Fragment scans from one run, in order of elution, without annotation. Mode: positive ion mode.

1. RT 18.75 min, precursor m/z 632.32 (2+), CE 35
294.67[16]
324.65[6]
456.42[18]
457.66[6]
541.98[13]
610.07[16]
611.11[18]
623.09[16]
628.06[11]
754.22[4]
755.15[5]
772.12[15]
773.09[14]
789.28[6]
789.98[97]
790.89[100]

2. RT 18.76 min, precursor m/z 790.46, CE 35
772.05[100]

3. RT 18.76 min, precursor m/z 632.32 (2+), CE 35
294.63[9]
456.57[8]
457.33[4]
541.82[5]
542.68[6]
610.09[7]
611.09[16]
623.31[15]
624.19[15]
628.32[22]
629.19[4]
634.13[4]
754.23[4]
755.17[5]
772.08[12]
773.11[17]
789.45[5]
790.08[52]
790.93[100]
792.04[16]

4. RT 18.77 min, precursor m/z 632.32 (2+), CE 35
294.69[13]
324.77[7]
456.39[16]
541.71[9]
592.08[4]
610.06[16]
611.13[7]
622.81[15]
627.74[8]
754.21[6]
755.21[5]
772.19[16]
773.12[7]
789.48[22]
790.10[100]
791.14[22]

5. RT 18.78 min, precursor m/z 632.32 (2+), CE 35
294.66[10]
324.61[5]
456.43[16]
457.54[5]
541.52[4]
542.41[8]
610.03[15]
611.10[13]
623.32[11]
628.18[8]
754.19[5]
755.23[6]
772.06[14]
773.15[12]
789.96[100]
790.95[76]

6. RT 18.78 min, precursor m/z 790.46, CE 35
772.08[100]

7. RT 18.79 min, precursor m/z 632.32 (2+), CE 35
294.69[7]
456.45[11]
457.49[7]
541.88[10]
542.68[5]
610.09[7]
611.11[15]
623.49[15]
624.45[17]
627.75[8]
628.36[19]
629.02[9]
634.16[5]
754.28[6]
772.07[10]
773.17[15]
789.97[58]
790.95[100]
792.06[15]

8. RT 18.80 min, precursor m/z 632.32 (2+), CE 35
294.62[9]
456.39[15]
541.92[11]
610.02[17]
611.07[5]
622.53[6]
623.35[6]
628.07[4]
754.15[6]
772.10[15]
772.98[5]
789.95[100]
791.07[26]

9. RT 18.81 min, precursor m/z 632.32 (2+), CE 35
294.70[12]
324.65[5]
456.61[18]
457.55[5]
461.38[4]
541.76[7]
542.45[4]
610.16[21]
611.08[16]
623.20[12]
627.91[9]
628.84[4]
754.12[7]
755.20[6]
772.15[19]
773.07[13]
789.31[6]
789.92[100]
791.03[99]

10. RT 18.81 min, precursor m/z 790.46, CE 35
772.11[100]

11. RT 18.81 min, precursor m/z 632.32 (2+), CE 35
294.65[8]
456.63[12]
542.50[6]
592.01[5]
610.07[13]
611.09[15]
623.37[14]
624.42[10]
628.19[21]
629.00[5]
754.09[8]
755.23[6]
772.14[22]
773.08[20]
790.02[75]
791.02[100]
791.98[13]

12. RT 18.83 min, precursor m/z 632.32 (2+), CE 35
294.71[12]
456.53[22]
541.89[11]
610.07[19]
611.19[4]
622.55[7]
623.36[8]
627.88[8]
754.19[4]
772.19[15]
773.09[8]
789.28[7]
789.96[100]
790.98[27]

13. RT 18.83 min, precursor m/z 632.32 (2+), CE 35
294.67[12]
456.53[17]
457.49[6]
542.22[11]
610.13[17]
611.15[13]
623.34[8]
627.91[7]
754.16[4]
755.20[5]
772.15[15]
773.15[10]
789.94[100]
791.01[72]

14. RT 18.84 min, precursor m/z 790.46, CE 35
772.13[100]

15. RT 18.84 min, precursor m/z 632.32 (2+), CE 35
294.69[9]
324.58[4]
456.29[12]
457.46[7]
541.98[5]
610.32[7]
611.10[15]
623.30[9]
624.32[27]
627.16[4]
627.82[7]
628.45[22]
634.15[6]
755.23[8]
772.19[8]
773.18[16]
789.93[52]
790.98[100]
791.97[19]

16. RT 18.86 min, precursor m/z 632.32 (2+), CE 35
294.70[12]
456.52[17]
541.57[4]
610.02[18]
611.14[6]
622.82[11]
628.02[5]
772.11[16]
773.27[9]
789.97[100]
791.03[30]

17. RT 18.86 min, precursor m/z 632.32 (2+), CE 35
294.63[13]
324.63[4]
456.50[16]
457.59[6]
542.26[9]
610.07[18]
611.08[14]
623.42[17]
627.94[8]
754.14[6]
755.22[8]
772.14[16]
773.12[13]
789.91[100]
790.95[85]
791.87[4]

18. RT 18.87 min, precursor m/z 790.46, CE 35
772.11[100]

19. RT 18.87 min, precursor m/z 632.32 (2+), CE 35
294.74[8]
324.95[5]
456.62[13]
461.63[6]
541.71[6]
542.48[13]
543.55[7]
609.90[10]
611.11[20]
615.08[7]
615.95[6]
623.27[11]
624.63[28]
627.81[16]
628.52[12]
632.30[5]
634.20[18]
772.13[15]
773.11[12]
789.93[54]
790.96[100]
791.96[23]

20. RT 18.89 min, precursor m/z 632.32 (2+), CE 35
294.67[9]
324.63[4]
456.42[13]
541.91[7]
592.15[4]
610.05[12]
611.14[9]
613.61[4]
614.69[4]
622.53[5]
623.15[7]
628.06[8]
632.05[5]
754.32[5]
755.24[7]
772.03[12]
773.07[6]
789.91[100]
790.94[33]

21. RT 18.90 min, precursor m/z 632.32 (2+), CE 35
294.64[12]
324.60[5]
455.68[5]
456.54[19]
457.52[6]
541.72[7]
542.45[9]
610.11[18]
611.08[14]
623.25[17]
628.04[10]
754.14[4]
755.30[5]
772.14[14]
773.14[13]
790.01[100]
790.98[94]

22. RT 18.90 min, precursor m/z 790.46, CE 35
772.12[100]

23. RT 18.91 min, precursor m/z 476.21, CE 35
164.72[18]
240.60[6]
258.78[11]
260.75[12]
278.72[15]
294.63[100]
326.52[5]
458.25[10]

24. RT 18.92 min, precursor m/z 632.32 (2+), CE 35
294.58[11]
456.42[20]
475.88[5]
541.91[13]
610.14[15]
614.14[7]
622.90[6]
627.91[8]
772.12[12]
789.92[100]
791.05[13]

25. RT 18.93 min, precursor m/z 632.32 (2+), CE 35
294.69[15]
324.60[7]
456.35[21]
457.25[4]
542.04[8]
610.03[16]
611.19[17]
622.81[7]
623.43[11]
628.28[14]
632.06[5]
755.28[6]
772.13[14]
773.10[11]
789.91[100]
790.92[88]

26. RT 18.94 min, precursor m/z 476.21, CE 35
164.76[17]
240.49[5]
258.62[12]
260.74[12]
278.75[17]
294.66[100]
296.34[7]
326.35[5]
458.22[10]

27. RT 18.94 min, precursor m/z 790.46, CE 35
772.10[100]

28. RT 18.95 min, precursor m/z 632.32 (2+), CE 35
294.72[11]
456.14[13]
456.92[5]
541.68[10]
610.11[18]
622.83[10]
623.53[5]
628.00[7]
632.07[6]
772.04[12]
789.92[100]
791.12[10]

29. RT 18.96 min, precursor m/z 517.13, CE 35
498.77[100]

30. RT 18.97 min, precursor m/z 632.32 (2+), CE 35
294.71[15]
324.68[6]
456.44[30]
457.53[5]
541.68[6]
542.35[10]
610.07[12]
611.03[20]
623.30[15]
627.91[9]
632.63[6]
754.19[4]
755.30[4]
772.06[11]
773.20[11]
789.92[87]
790.93[100]

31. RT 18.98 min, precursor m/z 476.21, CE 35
164.71[16]
240.64[5]
258.68[12]
260.82[12]
278.65[19]
294.64[100]
296.63[6]
308.82[4]
326.40[6]
458.42[10]

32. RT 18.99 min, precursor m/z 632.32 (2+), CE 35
294.58[14]
324.53[8]
456.33[20]
457.16[5]
541.74[12]
542.52[4]
592.29[4]
609.97[21]
611.22[11]
614.22[9]
622.57[10]
623.29[10]
628.06[6]
631.94[11]
754.25[5]
755.17[5]
772.01[9]
773.18[11]
789.89[100]
790.99[62]

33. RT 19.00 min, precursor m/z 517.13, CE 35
498.80[100]

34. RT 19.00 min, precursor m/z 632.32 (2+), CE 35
294.66[13]
324.68[4]
455.87[4]
456.58[21]
541.94[10]
542.56[4]
610.10[8]
611.15[16]
623.20[12]
627.83[7]
772.04[8]
773.13[11]
789.88[57]
790.95[100]

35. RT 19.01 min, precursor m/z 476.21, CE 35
164.68[19]
240.37[5]
258.48[12]
260.71[13]
278.75[17]
294.66[100]
296.46[7]
308.90[5]
326.30[5]
457.73[8]
458.56[8]
475.99[4]

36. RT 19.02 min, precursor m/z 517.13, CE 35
498.81[100]

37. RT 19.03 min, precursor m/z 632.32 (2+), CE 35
294.64[10]
295.61[6]
324.61[10]
437.59[5]
455.75[5]
456.69[7]
541.66[17]
542.30[5]
566.39[7]
571.43[6]
609.82[10]
610.45[20]
611.23[16]
614.11[18]
614.89[7]
618.20[8]
623.32[17]
628.13[13]
772.26[7]
773.26[10]
789.89[100]
790.94[62]

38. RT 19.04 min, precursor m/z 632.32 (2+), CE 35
294.65[10]
324.57[7]
455.85[5]
456.54[16]
461.31[4]
542.69[7]
609.93[6]
611.18[15]
623.17[12]
627.95[10]
632.06[4]
772.33[8]
773.25[9]
789.88[47]
790.96[100]

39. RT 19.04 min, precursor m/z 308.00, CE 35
265.67[2]
307.72[100]

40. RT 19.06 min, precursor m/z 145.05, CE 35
103.88[1]
143.11[1]
144.66[100]

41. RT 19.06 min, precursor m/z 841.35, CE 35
646.96[5]
678.81[100]
683.90[15]
804.99[9]
808.88[33]
822.76[9]

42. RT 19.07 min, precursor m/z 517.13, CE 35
498.75[100]

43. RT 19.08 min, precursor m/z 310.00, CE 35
251.77[1]
263.76[1]
264.71[1]
267.62[2]
268.82[1]
274.19[1]
291.84[1]
292.84[1]
300.89[1]
309.62[100]

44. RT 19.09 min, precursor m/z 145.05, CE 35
144.73[100]

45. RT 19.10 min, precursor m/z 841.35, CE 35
647.05[5]
678.82[100]
683.84[18]
804.82[10]
808.93[42]
822.78[12]

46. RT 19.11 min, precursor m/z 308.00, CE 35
248.77[1]
261.78[1]
265.62[2]
279.76[1]
289.80[1]
290.88[1]
307.64[100]

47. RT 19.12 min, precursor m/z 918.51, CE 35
414.07[6]
432.06[4]
900.14[100]
901.13[14]

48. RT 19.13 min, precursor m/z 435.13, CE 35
272.76[100]

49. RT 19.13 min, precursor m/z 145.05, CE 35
116.93[58]
143.00[100]

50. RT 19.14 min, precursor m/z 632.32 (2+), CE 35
294.50[8]
456.47[19]
460.75[10]
476.19[4]
542.08[11]
593.35[5]
610.16[22]
611.13[11]
614.30[18]
622.81[10]
623.58[10]
627.94[14]
628.73[10]
632.05[28]
772.11[8]
772.78[6]
789.98[100]
790.98[55]

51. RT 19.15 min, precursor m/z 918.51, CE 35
414.06[5]
900.23[100]
901.12[11]

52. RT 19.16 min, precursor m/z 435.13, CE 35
272.75[100]

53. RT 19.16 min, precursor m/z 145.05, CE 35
144.66[100]

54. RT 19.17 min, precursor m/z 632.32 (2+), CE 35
294.86[5]
324.62[6]
375.21[4]
456.39[15]
469.89[11]
486.47[5]
610.35[11]
614.07[16]
623.25[13]
627.90[10]
632.12[26]
754.39[8]
772.18[6]
773.77[4]
789.87[100]
790.96[51]

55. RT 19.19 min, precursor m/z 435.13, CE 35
272.79[100]

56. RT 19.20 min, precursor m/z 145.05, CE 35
84.09[1]
116.85[1]
144.76[100]

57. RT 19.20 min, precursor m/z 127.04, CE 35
126.75[100]

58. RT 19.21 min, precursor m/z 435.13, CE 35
272.76[100]

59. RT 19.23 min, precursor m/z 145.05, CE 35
144.74[100]

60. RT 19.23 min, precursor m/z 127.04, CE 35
54.92[1]
116.86[1]
126.75[100]

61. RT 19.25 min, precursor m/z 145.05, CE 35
144.75[100]

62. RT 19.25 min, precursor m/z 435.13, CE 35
272.75[100]

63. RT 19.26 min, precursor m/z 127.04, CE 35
108.91[1]
110.87[1]
126.66[100]

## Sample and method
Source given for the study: Solanum lycopersicum
Acquired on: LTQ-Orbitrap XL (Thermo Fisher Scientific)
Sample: ecotype: Micro-Tom; tissue: fruit; organism: Solanum lycopersicum; dev stage: stage 4 fruit; cultivar: Micro-Tom
Data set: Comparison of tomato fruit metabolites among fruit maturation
